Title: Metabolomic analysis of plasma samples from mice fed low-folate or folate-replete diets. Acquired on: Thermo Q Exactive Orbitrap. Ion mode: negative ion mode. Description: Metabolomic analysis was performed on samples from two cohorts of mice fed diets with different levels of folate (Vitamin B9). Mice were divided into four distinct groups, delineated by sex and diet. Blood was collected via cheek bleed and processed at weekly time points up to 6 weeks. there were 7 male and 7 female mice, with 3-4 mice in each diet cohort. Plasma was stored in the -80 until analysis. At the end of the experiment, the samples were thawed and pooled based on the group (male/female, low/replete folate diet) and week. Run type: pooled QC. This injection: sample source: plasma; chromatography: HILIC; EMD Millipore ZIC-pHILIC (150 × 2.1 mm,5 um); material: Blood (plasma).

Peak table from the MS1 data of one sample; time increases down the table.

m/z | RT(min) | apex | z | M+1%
276.055 | 8.15 | 3.4e4 | - | -
377.984 | 8.15 | 3.2e4 | - | -
458.841 | 8.15 | 2.7e4 | - | -
134.961 | 8.15 | 2.6e4 | - | -
122.968 | 8.17 | 1.1e5 | - | -
102.056 | 8.17 | 9.2e4 | - | -
312.012 | 8.17 | 7.6e4 | - | -
222.916 | 8.17 | 4.3e4 | - | -
220.083 | 8.17 | 3.6e4 | - | -
272.019 | 8.17 | 3.5e4 | - | -
327.058 | 8.17 | 2.6e4 | - | -
144.031 | 8.17 | 2.6e4 | - | -
150.939 | 8.17 | 2.3e4 | - | -
228.932 | 8.19 | 9.9e4 | - | -
175.062 | 8.19 | 9.1e4 | - | -
266.918 | 8.19 | 3.2e4 | - | -
140.966 | 8.19 | 2.6e4 | - | -
314.887 | 8.19 | 2.4e4 | - | -
287.053 | 8.21 | 2.0e5 | 1 | 16
338.005 | 8.21 | 1.4e5 | - | -
111.020 | 8.21 | 1.1e5 | - | -
244.906 | 8.21 | 5.0e4 | - | -
420.856 | 8.21 | 3.8e4 | - | -
415.982 | 8.21 | 3.0e4 | - | -
120.997 | 8.21 | 3.0e4 | - | -
171.078 | 8.21 | 3.0e4 | - | -
299.914 | 8.21 | 2.7e4 | - | -
126.056 | 8.21 | 2.5e4 | - | -
167.013 | 8.23 | 9.3e4 | - | -
264.920 | 8.23 | 4.3e4 | - | -
186.021 | 8.23 | 3.0e4 | - | -
74.994 | 8.23 | 2.9e4 | - | -
340.987 | 8.25 | 4.4e4 | - | -
133.015 | 8.25 | 4.2e4 | - | -
396.972 | 8.25 | 4.1e4 | - | -
180.959 | 8.25 | 4.1e4 | - | -
204.977 | 8.25 | 3.1e4 | - | -
254.907 | 8.25 | 2.7e4 | - | -
188.940 | 8.27 | 8.3e4 | - | -
400.954 | 8.27 | 7.4e4 | - | -
398.874 | 8.27 | 4.0e4 | - | -
152.996 | 8.27 | 3.8e4 | - | -
77.970 | 8.27 | 3.1e4 | - | -
244.970 | 8.27 | 2.7e4 | - | -
262.908 | 8.27 | 2.6e4 | - | -
392.032 | 8.27 | 2.6e4 | - | -
245.115 | 8.29 | 1.8e5 | 1 | 15
195.052 | 8.29 | 1.3e5 | - | -
124.015 | 8.29 | 1.1e5 | - | -
378.048 | 8.29 | 4.1e4 | - | -
378.110 | 8.29 | 3.9e4 | - | -
307.036 | 8.29 | 3.7e4 | - | -
359.099 | 8.29 | 3.7e4 | - | -
887.820 | 8.29 | 3.4e4 | - | -
356.066 | 8.29 | 3.0e4 | - | -
160.062 | 8.29 | 2.6e4 | - | -
141.056 | 8.29 | 2.5e4 | - | -
203.057 | 8.29 | 2.4e4 | - | -
182.032 | 8.31 | 2.2e5 | - | -
78.919 | 8.31 | 1.9e5 | - | -
80.917 | 8.31 | 1.6e5 | - | -
173.082 | 8.31 | 1.6e5 | - | -
357.032 | 8.31 | 1.3e5 | - | -
211.002 | 8.31 | 9.3e4 | - | -
183.016 | 8.31 | 5.3e4 | - | -
331.054 | 8.31 | 5.3e4 | - | -
359.049 | 8.31 | 4.9e4 | - | -
338.053 | 8.31 | 4.0e4 | - | -
247.785 | 8.31 | 3.5e4 | - | -
246.930 | 8.31 | 2.5e4 | - | -
163.025 | 8.33 | 1.5e5 | - | -
167.029 | 8.33 | 1.2e5 | - | -
165.006 | 8.33 | 7.0e4 | - | -
103.004 | 8.33 | 7.0e4 | - | -
166.963 | 8.33 | 3.9e4 | - | -
249.782 | 8.33 | 3.7e4 | - | -
448.932 | 8.33 | 3.4e4 | - | -
139.027 | 8.33 | 3.4e4 | - | -
177.093 | 8.33 | 3.4e4 | - | -
333.070 | 8.33 | 3.3e4 | - | -
160.850 | 8.33 | 3.1e4 | - | -
294.905 | 8.33 | 2.8e4 | - | -
167.007 | 8.33 | 2.6e4 | - | -
267.097 | 8.33 | 2.5e4 | - | -
807.018 | 8.33 | 2.5e4 | - | -
138.942 | 8.33 | 2.4e4 | - | -
319.900 | 8.33 | 2.3e4 | - | -
167.852 | 8.35 | 2.2e5 | - | -
167.016 | 8.35 | 1.2e5 | - | -
171.848 | 8.35 | 9.2e4 | - | -
177.041 | 8.35 | 7.3e4 | - | -
347.048 | 8.35 | 5.4e4 | - | -
356.655 | 8.35 | 4.0e4 | - | -
167.081 | 8.35 | 3.0e4 | - | -
986.578 | 8.35 | 2.9e4 | - | -
224.763 | 8.37 | 2.6e5 | - | -
303.059 | 8.37 | 1.5e5 | - | -
352.657 | 8.37 | 1.2e5 | 1 | 32
350.657 | 8.37 | 9.9e4 | - | -
351.658 | 8.37 | 7.2e4 | - | -
348.658 | 8.37 | 5.9e4 | - | -
267.748 | 8.37 | 5.2e4 | - | -
349.659 | 8.37 | 5.1e4 | - | -
269.746 | 8.37 | 3.5e4 | - | -
94.978 | 8.37 | 3.4e4 | - | -
154.018 | 8.37 | 3.3e4 | - | -
282.253 | 8.37 | 2.7e4 | - | -
316.982 | 8.39 | 1.8e5 | - | -
220.767 | 8.39 | 1.5e5 | - | -
334.993 | 8.39 | 1.3e5 | - | -
306.707 | 8.39 | 9.9e4 | - | -
807.383 | 8.39 | 8.9e4 | - | -
226.761 | 8.39 | 7.2e4 | - | -
238.008 | 8.39 | 7.1e4 | - | -
306.679 | 8.39 | 7.0e4 | - | -
308.996 | 8.39 | 6.8e4 | - | -
284.984 | 8.39 | 6.4e4 | - | -
302.683 | 8.39 | 4.6e4 | - | -
325.041 | 8.39 | 4.2e4 | - | -
315.985 | 8.39 | 4.1e4 | - | -
888.422 | 8.39 | 2.5e4 | - | -
260.731 | 8.41 | 2.3e5 | - | -
125.900 | 8.41 | 2.0e5 | - | -
262.729 | 8.41 | 1.8e5 | - | -
97.004 | 8.41 | 1.6e5 | - | -
248.946 | 8.41 | 1.5e5 | - | -
246.948 | 8.41 | 1.2e5 | - | -
142.918 | 8.41 | 1.2e5 | - | -
256.736 | 8.41 | 1.0e5 | - | -
140.920 | 8.41 | 1.0e5 | - | -
323.080 | 8.41 | 9.7e4 | - | -
191.057 | 8.41 | 9.3e4 | - | -
308.708 | 8.41 | 9.0e4 | - | -
337.064 | 8.41 | 8.2e4 | - | -
179.019 | 8.41 | 7.5e4 | - | -
221.801 | 8.41 | 7.2e4 | - | -
888.023 | 8.41 | 7.0e4 | - | -
304.681 | 8.41 | 6.8e4 | - | -
304.708 | 8.41 | 6.5e4 | - | -
346.081 | 8.41 | 6.4e4 | - | -
264.727 | 8.41 | 5.8e4 | - | -
182.811 | 8.41 | 5.3e4 | - | -
807.292 | 8.41 | 5.3e4 | - | -
394.959 | 8.41 | 5.2e4 | - | -
305.709 | 8.41 | 4.5e4 | - | -
986.690 | 8.41 | 4.3e4 | - | -
806.926 | 8.41 | 3.9e4 | - | -
302.710 | 8.41 | 3.3e4 | - | -
368.063 | 8.41 | 2.8e4 | - | -
258.733 | 8.43 | 2.3e5 | - | -
257.734 | 8.43 | 1.6e5 | - | -
181.072 | 8.43 | 1.5e5 | - | -
259.732 | 8.43 | 1.5e5 | - | -
368.126 | 8.43 | 9.8e4 | - | -
279.053 | 8.43 | 9.5e4 | - | -
220.777 | 8.43 | 8.4e4 | - | -
127.898 | 8.43 | 8.3e4 | - | -
253.884 | 8.43 | 8.1e4 | - | -
217.780 | 8.43 | 8.0e4 | - | -
261.730 | 8.43 | 7.3e4 | - | -
255.736 | 8.43 | 6.2e4 | - | -
332.126 | 8.43 | 4.3e4 | - | -
260.998 | 8.43 | 4.1e4 | - | -
258.945 | 8.43 | 3.5e4 | - | -
260.943 | 8.43 | 3.4e4 | - | -
157.012 | 8.43 | 3.2e4 | - | -
322.084 | 8.43 | 2.9e4 | - | -
278.057 | 8.43 | 2.7e4 | - | -
166.047 | 8.43 | 2.5e4 | - | -
268.930 | 8.43 | 2.4e4 | - | -
218.779 | 8.45 | 2.3e5 | - | -
215.782 | 8.45 | 1.9e5 | - | -
211.787 | 8.45 | 1.7e5 | - | -
346.163 | 8.45 | 9.3e4 | - | -
257.820 | 8.45 | 8.6e4 | - | -
255.823 | 8.45 | 7.4e4 | - | -
238.961 | 8.45 | 6.7e4 | - | -
307.708 | 8.45 | 4.9e4 | - | -
888.223 | 8.45 | 4.3e4 | - | -
290.007 | 8.45 | 4.0e4 | - | -
262.996 | 8.45 | 3.2e4 | - | -
258.760 | 8.45 | 3.1e4 | - | -
259.817 | 8.45 | 3.1e4 | - | -
214.996 | 8.47 | 1.6e5 | - | -
408.840 | 8.47 | 1.0e5 | - | -
216.993 | 8.47 | 7.2e4 | - | -
312.852 | 8.47 | 5.7e4 | - | -
310.705 | 8.47 | 5.3e4 | - | -
238.936 | 8.47 | 3.4e4 | - | -
185.119 | 8.47 | 3.3e4 | - | -
104.072 | 8.47 | 2.6e4 | - | -
173.829 | 8.49 | 1.4e5 | - | -
255.882 | 8.49 | 9.8e4 | - | -
410.838 | 8.49 | 9.2e4 | - | -
260.759 | 8.49 | 7.8e4 | - | -
224.013 | 8.49 | 7.5e4 | - | -
192.989 | 8.49 | 7.0e4 | - | -
236.963 | 8.49 | 6.4e4 | - | -
316.880 | 8.49 | 6.1e4 | - | -
334.857 | 8.49 | 6.1e4 | - | -
256.879 | 8.49 | 5.7e4 | - | -
261.759 | 8.49 | 5.2e4 | - | -
262.757 | 8.49 | 4.6e4 | - | -
394.858 | 8.49 | 4.3e4 | - | -
180.828 | 8.49 | 3.7e4 | - | -
194.986 | 8.49 | 3.2e4 | - | -
309.707 | 8.49 | 3.0e4 | - | -
136.878 | 8.51 | 1.7e5 | - | -
239.116 | 8.51 | 9.2e4 | - | -
228.088 | 8.51 | 9.2e4 | - | -
264.758 | 8.51 | 7.5e4 | - | -
314.850 | 8.51 | 6.7e4 | - | -
807.201 | 8.51 | 6.3e4 | - | -
149.046 | 8.51 | 5.7e4 | - | -
182.825 | 8.51 | 4.9e4 | - | -
365.890 | 8.51 | 3.8e4 | - | -
263.759 | 8.51 | 3.7e4 | - | -
193.816 | 8.51 | 3.2e4 | - | -
259.761 | 8.51 | 2.9e4 | - | -
272.954 | 8.51 | 2.8e4 | - | -
93.002 | 8.51 | 2.4e4 | - | -
138.876 | 8.53 | 1.9e5 | - | -
173.010 | 8.53 | 1.8e5 | - | -
201.077 | 8.53 | 1.6e5 | - | -
142.999 | 8.53 | 1.5e5 | - | -
99.009 | 8.53 | 1.4e5 | - | -
111.009 | 8.53 | 8.6e4 | - | -
208.986 | 8.53 | 7.4e4 | - | -
232.083 | 8.53 | 5.9e4 | - | -
152.872 | 8.53 | 5.7e4 | - | -
195.011 | 8.53 | 5.6e4 | - | -
376.867 | 8.53 | 5.6e4 | - | -
344.147 | 8.53 | 5.0e4 | - | -
292.005 | 8.53 | 3.4e4 | - | -
210.984 | 8.53 | 3.3e4 | - | -
153.067 | 8.53 | 3.2e4 | - | -
231.110 | 8.53 | 3.1e4 | - | -
358.857 | 8.53 | 3.1e4 | - | -
310.130 | 8.53 | 2.9e4 | - | -
203.093 | 8.55 | 1.2e5 | - | -
329.153 | 8.55 | 8.2e4 | - | -
374.870 | 8.55 | 5.3e4 | - | -
285.046 | 8.55 | 5.3e4 | - | -
301.105 | 8.55 | 3.5e4 | - | -
388.879 | 8.55 | 3.5e4 | - | -
158.034 | 8.55 | 3.2e4 | - | -
364.890 | 8.57 | 2.4e5 | - | -
270.899 | 8.57 | 1.7e5 | - | -
114.031 | 8.57 | 1.3e5 | - | -
217.049 | 8.57 | 1.1e5 | - | -
346.880 | 8.57 | 7.8e4 | - | -
887.822 | 8.57 | 5.9e4 | - | -
269.901 | 8.57 | 5.9e4 | - | -
390.887 | 8.57 | 5.8e4 | - | -
986.802 | 8.57 | 5.6e4 | - | -
140.873 | 8.57 | 4.9e4 | - | -
807.110 | 8.57 | 4.8e4 | - | -
226.013 | 8.57 | 4.8e4 | - | -
414.877 | 8.57 | 4.0e4 | - | -
273.110 | 8.57 | 4.0e4 | - | -
126.904 | 8.57 | 3.7e4 | - | -
348.877 | 8.57 | 3.6e4 | - | -
242.104 | 8.57 | 3.5e4 | - | -
294.994 | 8.57 | 3.1e4 | - | -
515.104 | 8.57 | 3.0e4 | - | -
419.178 | 8.57 | 3.0e4 | - | -
118.041 | 8.57 | 2.5e4 | - | -
234.922 | 8.59 | 2.4e5 | - | -
260.981 | 8.59 | 2.1e5 | - | -
212.929 | 8.59 | 1.9e5 | - | -
310.903 | 8.59 | 1.7e5 | 1 | 27
193.014 | 8.59 | 1.4e5 | - | -
366.887 | 8.59 | 1.1e5 | - | -
396.866 | 8.59 | 1.1e5 | - | -
440.873 | 8.59 | 1.1e5 | - | -
417.181 | 8.59 | 9.8e4 | - | -
290.906 | 8.59 | 9.7e4 | - | -
311.126 | 8.59 | 9.0e4 | - | -
164.840 | 8.59 | 6.7e4 | - | -
262.094 | 8.59 | 5.6e4 | - | -
334.913 | 8.59 | 5.4e4 | - | -
219.046 | 8.59 | 5.3e4 | - | -
247.041 | 8.59 | 4.8e4 | - | -
159.846 | 8.59 | 4.2e4 | - | -
434.894 | 8.59 | 4.1e4 | - | -
439.877 | 8.59 | 4.0e4 | - | -
842.305 | 8.59 | 3.9e4 | - | -
231.088 | 8.59 | 3.7e4 | - | -
166.836 | 8.59 | 3.5e4 | - | -
442.869 | 8.59 | 2.9e4 | - | -
268.801 | 8.61 | 2.3e5 | - | -
259.921 | 8.61 | 2.2e5 | - | -
289.909 | 8.61 | 1.8e5 | 1 | 15
270.798 | 8.61 | 1.6e5 | - | -
335.903 | 8.61 | 1.5e5 | - | -
275.936 | 8.61 | 1.4e5 | - | -
260.918 | 8.61 | 1.3e5 | - | -
363.972 | 8.61 | 1.1e5 | - | -
148.864 | 8.61 | 9.6e4 | - | -
277.932 | 8.61 | 9.4e4 | - | -
380.907 | 8.61 | 8.4e4 | - | -
134.884 | 8.61 | 7.4e4 | - | -
162.843 | 8.61 | 6.2e4 | - | -
230.905 | 8.61 | 6.0e4 | - | -
278.929 | 8.61 | 5.1e4 | - | -
282.779 | 8.61 | 5.1e4 | - | -
379.910 | 8.61 | 4.5e4 | - | -
346.892 | 8.61 | 4.4e4 | - | -
199.955 | 8.61 | 4.4e4 | - | -
326.761 | 8.61 | 4.1e4 | - | -
479.890 | 8.61 | 3.5e4 | - | -
212.884 | 8.61 | 3.2e4 | - | -
384.972 | 8.61 | 3.1e4 | - | -
211.135 | 8.61 | 2.5e4 | - | -
196.903 | 8.61 | 2.5e4 | - | -
172.954 | 8.61 | 2.4e4 | - | -
144.870 | 8.63 | 2.6e5 | - | -
266.804 | 8.63 | 1.8e5 | - | -
96.922 | 8.63 | 1.8e5 | - | -
406.903 | 8.63 | 1.2e5 | - | -
304.017 | 8.63 | 1.1e5 | - | -
361.975 | 8.63 | 1.0e5 | - | -
306.014 | 8.63 | 9.9e4 | - | -
197.958 | 8.63 | 9.4e4 | - | -
108.902 | 8.63 | 9.1e4 | - | -
252.942 | 8.63 | 9.1e4 | - | -
421.931 | 8.63 | 9.1e4 | - | -
423.928 | 8.63 | 7.0e4 | - | -
154.881 | 8.63 | 6.6e4 | - | -
419.934 | 8.63 | 6.5e4 | - | -
262.784 | 8.63 | 6.5e4 | - | -
316.903 | 8.63 | 6.4e4 | - | -
365.970 | 8.63 | 6.0e4 | - | -
986.914 | 8.63 | 5.8e4 | - | -
272.796 | 8.63 | 5.7e4 | - | -
110.899 | 8.63 | 5.6e4 | - | -
275.054 | 8.63 | 5.5e4 | - | -
286.773 | 8.63 | 4.9e4 | - | -
161.843 | 8.63 | 4.8e4 | - | -
328.758 | 8.63 | 4.7e4 | - | -
264.782 | 8.63 | 4.2e4 | - | -
379.947 | 8.63 | 3.8e4 | - | -
112.923 | 8.63 | 3.7e4 | - | -
306.077 | 8.63 | 3.1e4 | - | -
204.826 | 8.63 | 2.8e4 | - | -
477.893 | 8.63 | 2.7e4 | - | -
172.073 | 8.63 | 2.7e4 | - | -
517.101 | 8.63 | 2.4e4 | - | -
152.884 | 8.65 | 1.5e5 | - | -
285.062 | 8.65 | 1.2e5 | - | -
210.843 | 8.65 | 1.1e5 | - | -
464.982 | 8.65 | 8.5e4 | - | -
215.017 | 8.65 | 7.1e4 | - | -
105.019 | 8.65 | 5.4e4 | - | -
154.870 | 8.65 | 5.2e4 | - | -
217.019 | 8.65 | 4.9e4 | - | -
260.787 | 8.65 | 4.0e4 | - | -
110.926 | 8.65 | 2.9e4 | - | -
150.887 | 8.67 | 1.5e5 | - | -
888.122 | 8.67 | 6.6e4 | - | -
208.846 | 8.67 | 6.4e4 | - | -
387.004 | 8.67 | 6.0e4 | - | -
437.905 | 8.67 | 4.9e4 | - | -
213.187 | 8.67 | 4.0e4 | - | -
303.234 | 8.67 | 3.9e4 | - | -
242.962 | 8.67 | 2.8e4 | - | -
226.109 | 8.67 | 2.4e4 | - | -
258.983 | 8.69 | 2.3e5 | - | -
471.080 | 8.69 | 1.6e5 | 1 | 25
507.057 | 8.69 | 1.2e5 | - | -
396.985 | 8.69 | 9.6e4 | - | -
363.004 | 8.69 | 9.3e4 | - | -
215.118 | 8.69 | 8.8e4 | - | -
470.083 | 8.69 | 8.6e4 | - | -
284.776 | 8.69 | 7.6e4 | - | -
290.089 | 8.69 | 6.6e4 | - | -
212.840 | 8.69 | 6.1e4 | - | -
506.060 | 8.69 | 6.0e4 | - | -
88.004 | 8.69 | 4.4e4 | - | -
189.089 | 8.69 | 4.3e4 | - | -
117.056 | 8.69 | 3.7e4 | - | -
295.229 | 8.69 | 3.6e4 | - | -
249.058 | 8.69 | 3.3e4 | - | -
217.117 | 8.69 | 3.1e4 | - | -
297.244 | 8.69 | 2.9e4 | - | -
313.057 | 8.69 | 2.8e4 | - | -
138.860 | 8.71 | 1.5e5 | - | -
164.837 | 8.71 | 5.5e4 | - | -
202.073 | 8.71 | 3.9e4 | - | -
250.094 | 8.71 | 3.7e4 | - | -
214.784 | 8.71 | 3.6e4 | - | -
199.805 | 8.72 | 2.7e5 | - | -
160.842 | 8.72 | 2.3e5 | - | -
162.840 | 8.72 | 2.1e5 | - | -
136.892 | 8.72 | 1.5e5 | - | -
280.104 | 8.72 | 1.2e5 | - | -
217.019 | 8.72 | 9.1e4 | - | -
201.803 | 8.72 | 7.0e4 | - | -
135.895 | 8.72 | 5.5e4 | - | -
145.015 | 8.72 | 4.3e4 | - | -
